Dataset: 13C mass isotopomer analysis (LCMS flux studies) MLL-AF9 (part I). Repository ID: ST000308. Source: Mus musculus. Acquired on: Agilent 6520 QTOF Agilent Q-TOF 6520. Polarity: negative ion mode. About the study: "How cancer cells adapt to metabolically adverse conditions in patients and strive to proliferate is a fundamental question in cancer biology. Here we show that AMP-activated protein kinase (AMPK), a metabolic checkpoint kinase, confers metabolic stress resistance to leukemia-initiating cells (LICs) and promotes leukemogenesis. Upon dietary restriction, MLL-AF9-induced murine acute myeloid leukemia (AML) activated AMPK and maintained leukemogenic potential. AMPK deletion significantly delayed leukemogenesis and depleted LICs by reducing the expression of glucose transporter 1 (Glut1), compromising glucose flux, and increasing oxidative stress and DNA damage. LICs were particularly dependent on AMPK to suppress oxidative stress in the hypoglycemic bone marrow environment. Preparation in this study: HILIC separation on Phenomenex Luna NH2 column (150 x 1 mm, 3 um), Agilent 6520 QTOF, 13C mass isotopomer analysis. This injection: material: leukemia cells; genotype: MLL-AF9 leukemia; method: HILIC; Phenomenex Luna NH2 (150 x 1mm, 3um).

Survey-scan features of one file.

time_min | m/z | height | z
15.86 | 650.072 | 2.5e3 | -
15.86 | 630.108 | 2.1e3 | 1
15.86 | 263.004 | 1.7e3 | -
15.88 | 673.100 | 4.6e3 | -
15.88 | 674.104 | 4.3e3 | 1
15.88 | 210.998 | 4.0e3 | -
15.88 | 478.982 | 2.8e3 | -
15.88 | 670.212 | 2.7e3 | -
15.88 | 649.072 | 2.4e3 | -
15.88 | 479.982 | 1.5e3 | -
15.88 | 138.979 | 1.5e3 | -
15.88 | 692.076 | 1.4e3 | -
15.88 | 150.978 | 1.4e3 | -
15.90 | 425.033 | 4.5e3 | -
15.90 | 653.136 | 2.6e3 | 1
15.90 | 480.984 | 1.4e3 | -
15.90 | 212.002 | 1.2e3 | -
15.91 | 697.130 | 4.8e3 | 1
15.91 | 407.019 | 3.8e3 | -
15.91 | 502.008 | 3.6e3 | 1
15.91 | 419.984 | 2.9e3 | 1
15.91 | 715.097 | 2.2e3 | -
15.91 | 716.102 | 1.6e3 | 1
15.91 | 450.027 | 1.6e3 | -
15.91 | 174.951 | 1.3e3 | -
15.93 | 112.937 | 4.8e3 | -
15.93 | 134.046 | 4.4e3 | -
15.93 | 408.023 | 2.6e3 | -
15.93 | 427.038 | 2.0e3 | -
15.93 | 428.043 | 1.8e3 | -
15.95 | 509.121 | 2.6e3 | 1
15.95 | 455.953 | 1.4e3 | -
15.96 | 134.864 | 1.8e3 | -
16.00 | 266.032 | 2.8e3 | -
16.01 | 372.132 | 1.3e3 | -
16.03 | 520.111 | 1.7e3 | -
16.03 | 580.250 | 1.2e3 | -
16.05 | 271.156 | 2.0e3 | -
16.05 | 132.867 | 1.6e3 | -
16.06 | 208.933 | 5.1e3 | -
16.06 | 458.185 | 4.5e3 | 1
16.06 | 601.320 | 4.4e3 | -
16.06 | 470.254 | 2.5e3 | -
16.06 | 948.400 | 2.3e3 | 1
16.06 | 399.050 | 1.7e3 | -
16.06 | 668.791 | 1.6e3 | 2
16.06 | 285.097 | 1.4e3 | -
16.06 | 488.272 | 1.3e3 | -
16.06 | 390.130 | 1.2e3 | -
16.08 | 276.931 | 4.4e3 | -
16.08 | 587.306 | 2.5e3 | 1
16.08 | 388.129 | 2.2e3 | -
16.08 | 501.261 | 2.2e3 | -
16.08 | 521.110 | 2.2e3 | 1
16.08 | 261.059 | 2.0e3 | -
16.08 | 389.120 | 1.7e3 | -
16.08 | 372.137 | 1.4e3 | -
16.10 | 146.865 | 2.4e3 | -
16.10 | 573.290 | 1.3e3 | -
16.10 | 288.070 | 1.3e3 | -
16.11 | 249.032 | 4.7e3 | -
16.11 | 129.019 | 4.3e3 | -
16.11 | 331.918 | 2.5e3 | -
16.11 | 672.221 | 2.0e3 | -
16.11 | 444.230 | 1.3e3 | -
16.11 | 422.106 | 1.2e3 | -
16.13 | 519.109 | 4.4e3 | -
16.13 | 588.074 | 4.2e3 | 1
16.13 | 590.081 | 4.2e3 | 1
16.13 | 345.088 | 3.5e3 | -
16.13 | 529.285 | 1.8e3 | -
16.13 | 608.300 | 1.8e3 | -
16.13 | 592.088 | 1.7e3 | 1
16.13 | 558.067 | 1.5e3 | -
16.13 | 140.916 | 1.5e3 | -
16.13 | 519.264 | 1.4e3 | -
16.13 | 845.362 | 1.3e3 | 1
16.15 | 122.907 | 3.1e3 | -
16.15 | 329.091 | 1.8e3 | -
16.15 | 607.798 | 1.4e3 | -
16.15 | 174.953 | 1.4e3 | -
16.15 | 818.386 | 1.3e3 | -
16.15 | 817.369 | 1.2e3 | -
16.16 | 810.738 | 5.2e3 | 3
16.16 | 336.898 | 2.7e3 | -
16.16 | 329.921 | 2.3e3 | -
16.16 | 210.930 | 2.2e3 | -
16.16 | 380.904 | 2.2e3 | -
16.16 | 423.092 | 1.6e3 | -
16.16 | 604.068 | 1.5e3 | 1
16.16 | 330.079 | 1.4e3 | -
16.16 | 531.275 | 1.4e3 | 1
16.16 | 545.272 | 1.3e3 | -
16.18 | 195.032 | 1.9e3 | -
16.18 | 444.237 | 1.4e3 | -
16.18 | 610.088 | 1.3e3 | -
16.18 | 132.868 | 1.3e3 | -
16.18 | 415.175 | 1.2e3 | -
16.20 | 314.906 | 2.5e3 | -
16.20 | 311.910 | 1.7e3 | -
16.20 | 465.159 | 1.5e3 | -
16.20 | 372.133 | 1.4e3 | -
16.20 | 358.154 | 1.4e3 | -
16.20 | 507.214 | 1.3e3 | -
16.20 | 199.804 | 1.2e3 | -
16.21 | 274.052 | 3.0e3 | -
16.21 | 313.905 | 1.9e3 | -
16.21 | 472.247 | 1.8e3 | -
16.23 | 442.134 | 4.4e3 | -
16.23 | 332.915 | 4.1e3 | -
16.23 | 304.061 | 2.6e3 | -
16.23 | 331.101 | 2.2e3 | -
16.23 | 347.080 | 2.1e3 | -
16.23 | 317.094 | 1.6e3 | -
16.23 | 513.289 | 1.5e3 | -
16.23 | 486.253 | 1.5e3 | -
16.23 | 458.221 | 1.3e3 | -
16.25 | 214.912 | 1.6e3 | -
16.25 | 390.127 | 1.3e3 | -
16.26 | 173.956 | 1.3e3 | -
16.28 | 649.096 | 4.6e3 | 1
16.28 | 554.122 | 1.9e3 | -
16.31 | 232.923 | 5.3e3 | -
16.31 | 578.236 | 2.0e3 | 2
16.31 | 421.102 | 1.6e3 | -
16.33 | 1157.479 | 3.0e3 | 1
16.33 | 323.033 | 1.6e3 | -
16.36 | 291.084 | 3.4e3 | -
16.36 | 121.031 | 1.2e3 | -
16.38 | 338.888 | 3.3e3 | 1
16.38 | 332.909 | 2.8e3 | -
16.38 | 278.921 | 1.4e3 | -
16.40 | 253.924 | 1.4e3 | -
16.41 | 156.934 | 4.6e3 | -
16.41 | 394.846 | 4.1e3 | -
16.41 | 558.063 | 3.1e3 | -
16.41 | 316.878 | 2.3e3 | -
16.41 | 376.842 | 2.2e3 | -
16.41 | 297.868 | 1.7e3 | -
16.41 | 190.019 | 1.4e3 | -
16.43 | 372.856 | 3.3e3 | 1
16.43 | 175.946 | 2.6e3 | -
16.43 | 315.880 | 2.4e3 | -
16.43 | 78.959 | 2.1e3 | -
16.43 | 234.007 | 2.0e3 | -
16.43 | 298.868 | 1.6e3 | -
16.43 | 776.210 | 1.5e3 | -
16.43 | 358.882 | 1.5e3 | -
16.43 | 494.782 | 1.3e3 | -
16.43 | 450.833 | 1.2e3 | -
16.45 | 356.841 | 4.9e3 | -
16.45 | 392.858 | 3.6e3 | 1
16.45 | 454.814 | 2.0e3 | -
16.45 | 112.040 | 1.5e3 | -
16.45 | 512.792 | 1.4e3 | -
16.45 | 452.824 | 1.3e3 | -
16.46 | 198.918 | 4.2e3 | -
16.46 | 390.867 | 2.8e3 | -
16.46 | 235.911 | 2.7e3 | -
16.46 | 678.238 | 2.0e3 | -
16.46 | 336.892 | 2.0e3 | -
16.46 | 352.857 | 1.6e3 | -
16.48 | 375.846 | 1.8e3 | -
16.48 | 178.884 | 1.3e3 | -
16.48 | 250.861 | 1.2e3 | -
16.50 | 135.894 | 3.1e3 | -
16.50 | 170.897 | 1.9e3 | -
16.50 | 714.212 | 1.7e3 | -
16.50 | 205.036 | 1.5e3 | -
16.51 | 96.970 | 3.5e3 | -
16.51 | 132.899 | 1.6e3 | -
16.51 | 176.894 | 1.4e3 | -
16.51 | 331.912 | 1.3e3 | -
16.53 | 232.919 | 5.3e3 | -
16.53 | 196.902 | 1.5e3 | -
16.55 | 991.890 | 3.1e3 | -
16.55 | 991.291 | 2.7e3 | 1
16.55 | 559.068 | 1.4e3 | -
16.55 | 991.089 | 1.3e3 | -
16.56 | 991.690 | 4.6e3 | -
16.56 | 991.489 | 4.3e3 | 1
16.56 | 991.286 | 2.1e3 | 1
16.56 | 291.030 | 1.9e3 | -
16.56 | 825.906 | 1.4e3 | 3
16.58 | 992.090 | 2.5e3 | -
16.58 | 826.067 | 1.5e3 | 3
16.61 | 291.080 | 3.2e3 | 1
16.61 | 332.912 | 2.1e3 | -
16.63 | 291.084 | 2.4e3 | 1
16.65 | 318.092 | 1.9e3 | -
16.66 | 154.945 | 4.7e3 | -
16.66 | 243.061 | 2.3e3 | -
16.66 | 346.122 | 1.8e3 | -
16.66 | 146.044 | 1.3e3 | -
16.68 | 360.139 | 3.6e3 | -
16.68 | 332.916 | 2.8e3 | -
16.68 | 374.154 | 2.1e3 | -
16.68 | 283.265 | 1.9e3 | -
16.68 | 313.907 | 1.2e3 | -
16.70 | 132.030 | 3.9e3 | -
16.70 | 113.035 | 2.5e3 | -
16.70 | 236.908 | 1.5e3 | -
16.70 | 185.057 | 1.5e3 | -
16.73 | 143.106 | 1.7e3 | -
16.73 | 361.133 | 1.5e3 | -
16.73 | 214.911 | 1.2e3 | -
16.75 | 286.912 | 1.7e3 | -
16.76 | 276.930 | 2.9e3 | -
16.76 | 346.065 | 1.8e3 | -
16.76 | 997.017 | 1.7e3 | -
16.76 | 380.048 | 1.3e3 | -
16.78 | 440.028 | 3.0e3 | -
16.78 | 420.010 | 2.2e3 | 1
16.78 | 300.041 | 1.4e3 | -
16.78 | 198.951 | 1.2e3 | -
16.78 | 400.003 | 1.2e3 | -
16.80 | 771.285 | 4.9e3 | 1
16.80 | 440.023 | 3.6e3 | 1
16.80 | 210.931 | 2.3e3 | -
16.80 | 435.981 | 1.7e3 | 1
16.80 | 384.032 | 1.7e3 | -
16.80 | 420.005 | 1.7e3 | 1
16.80 | 233.924 | 1.5e3 | -
16.80 | 304.078 | 1.5e3 | -
16.83 | 246.060 | 1.9e3 | -
16.83 | 367.067 | 1.3e3 | -
16.85 | 154.948 | 4.5e3 | -
16.85 | 345.093 | 1.5e3 | -
16.86 | 488.263 | 1.3e3 | -
16.88 | 374.975 | 1.8e3 | -
16.88 | 262.058 | 1.7e3 | -
16.88 | 331.107 | 1.2e3 | -
16.90 | 372.969 | 4.4e3 | -
16.91 | 413.083 | 3.0e3 | 1
16.91 | 410.082 | 2.8e3 | -
16.91 | 114.019 | 1.3e3 | -
16.91 | 781.327 | 1.3e3 | 2
16.93 | 147.029 | 4.9e3 | -
16.93 | 130.023 | 2.0e3 | -
16.93 | 371.977 | 1.2e3 | -
16.93 | 427.099 | 1.2e3 | -
16.95 | 173.007 | 5.4e3 | 1
16.95 | 85.030 | 3.3e3 | -
16.95 | 87.009 | 3.0e3 | -
16.95 | 131.024 | 2.0e3 | -
16.95 | 373.976 | 1.3e3 | -
16.95 | 319.079 | 1.3e3 | -
16.96 | 425.090 | 3.0e3 | 1
16.96 | 154.996 | 1.5e3 | -
16.98 | 412.082 | 2.1e3 | -
16.98 | 195.811 | 1.6e3 | -
17.01 | 350.049 | 3.6e3 | -
17.03 | 351.052 | 3.5e3 | 1
17.05 | 389.122 | 1.6e3 | -
17.06 | 274.051 | 3.1e3 | -
17.08 | 230.014 | 2.0e3 | -
17.10 | 170.045 | 5.2e3 | -
17.11 | 160.042 | 3.7e3 | -
17.11 | 206.033 | 2.1e3 | -
17.11 | 234.918 | 1.7e3 | -
17.11 | 521.112 | 1.5e3 | 1
17.11 | 346.072 | 1.2e3 | -
17.11 | 488.261 | 1.2e3 | -
17.13 | 685.199 | 1.5e3 | 1
17.15 | 324.024 | 1.9e3 | -
17.15 | 405.156 | 1.4e3 | -
17.15 | 431.175 | 1.3e3 | -
17.15 | 235.179 | 1.2e3 | -
17.16 | 288.066 | 1.6e3 | -
17.16 | 261.057 | 1.5e3 | -
17.16 | 285.097 | 1.4e3 | -
17.16 | 399.051 | 1.2e3 | -
17.18 | 422.090 | 5.1e3 | 1
17.18 | 519.109 | 2.6e3 | 1
17.20 | 325.031 | 4.0e3 | -
17.20 | 136.891 | 1.7e3 | -
17.20 | 272.088 | 1.6e3 | -
17.20 | 417.187 | 1.2e3 | -
17.21 | 443.130 | 3.6e3 | -
17.21 | 331.917 | 2.6e3 | -
17.21 | 318.075 | 1.2e3 | -
17.23 | 515.284 | 2.4e3 | -
17.23 | 635.248 | 2.1e3 | -
17.23 | 189.040 | 1.9e3 | -
17.23 | 619.235 | 1.4e3 | -
17.25 | 249.034 | 4.5e3 | -
17.25 | 621.034 | 2.1e3 | 1
17.28 | 173.005 | 1.8e3 | -
17.30 | 347.086 | 2.2e3 | -
17.30 | 214.913 | 1.4e3 | -
17.30 | 415.177 | 1.2e3 | -
17.31 | 442.133 | 3.1e3 | -
17.31 | 283.263 | 1.8e3 | -
17.31 | 499.280 | 1.2e3 | -
17.33 | 271.998 | 2.2e3 | -
17.33 | 327.033 | 1.9e3 | -
17.35 | 581.033 | 5.0e3 | 1
17.35 | 583.039 | 1.9e3 | -
17.36 | 402.995 | 1.4e3 | -
17.38 | 345.089 | 3.8e3 | -
17.38 | 248.041 | 1.7e3 | -
17.38 | 360.142 | 1.2e3 | -
17.40 | 620.018 | 4.1e3 | -
17.41 | 210.932 | 2.0e3 | -
17.41 | 277.928 | 1.3e3 | -
17.41 | 316.062 | 1.3e3 | -
17.43 | 502.254 | 1.4e3 | -
17.45 | 330.080 | 1.6e3 | -
17.45 | 374.141 | 1.2e3 | -
17.46 | 531.282 | 1.4e3 | 1
17.46 | 198.953 | 1.4e3 | -
17.46 | 499.282 | 1.2e3 | -
17.48 | 119.034 | 2.5e3 | -
17.48 | 444.133 | 1.2e3 | -
17.50 | 805.986 | 2.5e3 | 1
17.50 | 527.277 | 1.6e3 | -
17.50 | 372.132 | 1.3e3 | -
17.50 | 451.301 | 1.2e3 | -
17.51 | 451.307 | 1.3e3 | -
17.55 | 152.985 | 3.3e3 | -
17.55 | 670.222 | 2.7e3 | -
17.56 | 129.020 | 2.0e3 | -
17.56 | 270.939 | 1.3e3 | -
17.58 | 144.868 | 3.0e3 | -
17.58 | 271.156 | 2.1e3 | -
17.58 | 195.809 | 1.6e3 | -
17.58 | 186.992 | 1.4e3 | -
17.60 | 276.931 | 3.8e3 | -
17.60 | 184.986 | 2.0e3 | -
17.60 | 333.107 | 1.3e3 | -
17.61 | 672.221 | 2.0e3 | -
17.61 | 289.095 | 1.4e3 | -
17.63 | 501.263 | 2.2e3 | -
17.63 | 198.956 | 1.7e3 | -
17.65 | 479.299 | 2.3e3 | -
17.70 | 389.120 | 2.0e3 | -
17.70 | 210.933 | 1.8e3 | -
17.70 | 261.056 | 1.5e3 | -
17.70 | 386.016 | 1.4e3 | -
17.71 | 283.264 | 2.0e3 | -
17.71 | 401.018 | 1.9e3 | -
17.71 | 311.911 | 1.6e3 | -
17.71 | 437.290 | 1.4e3 | -
17.73 | 317.096 | 1.7e3 | -
17.73 | 405.019 | 1.5e3 | -
17.73 | 276.049 | 1.5e3 | -
17.75 | 475.940 | 2.4e3 | 1
17.75 | 360.145 | 1.2e3 | -
17.76 | 439.964 | 1.4e3 | -
17.76 | 136.890 | 1.3e3 | -
17.76 | 333.104 | 1.3e3 | -
17.78 | 168.991 | 4.1e3 | -
17.78 | 170.996 | 3.3e3 | -
17.78 | 210.930 | 1.9e3 | -
17.80 | 168.988 | 4.0e3 | -
17.80 | 249.032 | 3.7e3 | -
17.80 | 271.159 | 2.0e3 | -
17.80 | 234.920 | 1.5e3 | -
17.80 | 471.255 | 1.4e3 | -
17.81 | 121.029 | 1.2e3 | -
17.83 | 440.128 | 2.3e3 | -
17.83 | 136.934 | 1.9e3 | -
17.85 | 718.806 | 1.7e3 | 1
17.88 | 719.307 | 2.9e3 | -
17.88 | 719.056 | 2.7e3 | 2
17.88 | 959.408 | 1.4e3 | -
17.90 | 958.743 | 1.2e3 | 3
17.91 | 249.032 | 3.7e3 | -
17.91 | 327.029 | 1.7e3 | -
17.91 | 431.173 | 1.5e3 | -
17.91 | 403.177 | 1.5e3 | -
17.93 | 390.128 | 1.6e3 | -
17.95 | 345.089 | 3.9e3 | -
17.95 | 670.228 | 2.0e3 | -
17.95 | 476.926 | 1.7e3 | 1
17.95 | 444.963 | 1.5e3 | -
17.95 | 424.979 | 1.4e3 | -
17.95 | 323.029 | 1.3e3 | -
17.96 | 442.953 | 1.9e3 | -
17.96 | 480.967 | 1.8e3 | -
17.96 | 476.921 | 1.7e3 | 1
17.96 | 514.883 | 1.6e3 | 1
17.96 | 443.958 | 1.3e3 | -
17.98 | 502.955 | 2.8e3 | -
17.98 | 424.974 | 1.4e3 | -
17.98 | 410.021 | 1.4e3 | 1
18.00 | 483.976 | 3.9e3 | 1
18.00 | 521.934 | 3.7e3 | 1
18.00 | 853.050 | 2.4e3 | 1
18.00 | 541.932 | 1.8e3 | 1
18.01 | 346.056 | 5.2e3 | -
18.01 | 158.924 | 3.8e3 | -
18.01 | 483.980 | 3.4e3 | 1
18.01 | 467.989 | 2.5e3 | 1
18.01 | 384.002 | 1.8e3 | -
18.01 | 486.983 | 1.3e3 | -
18.01 | 263.004 | 1.2e3 | -
18.03 | 611.841 | 1.2e3 | -
18.05 | 466.985 | 3.1e3 | -
18.05 | 523.941 | 1.7e3 | 1
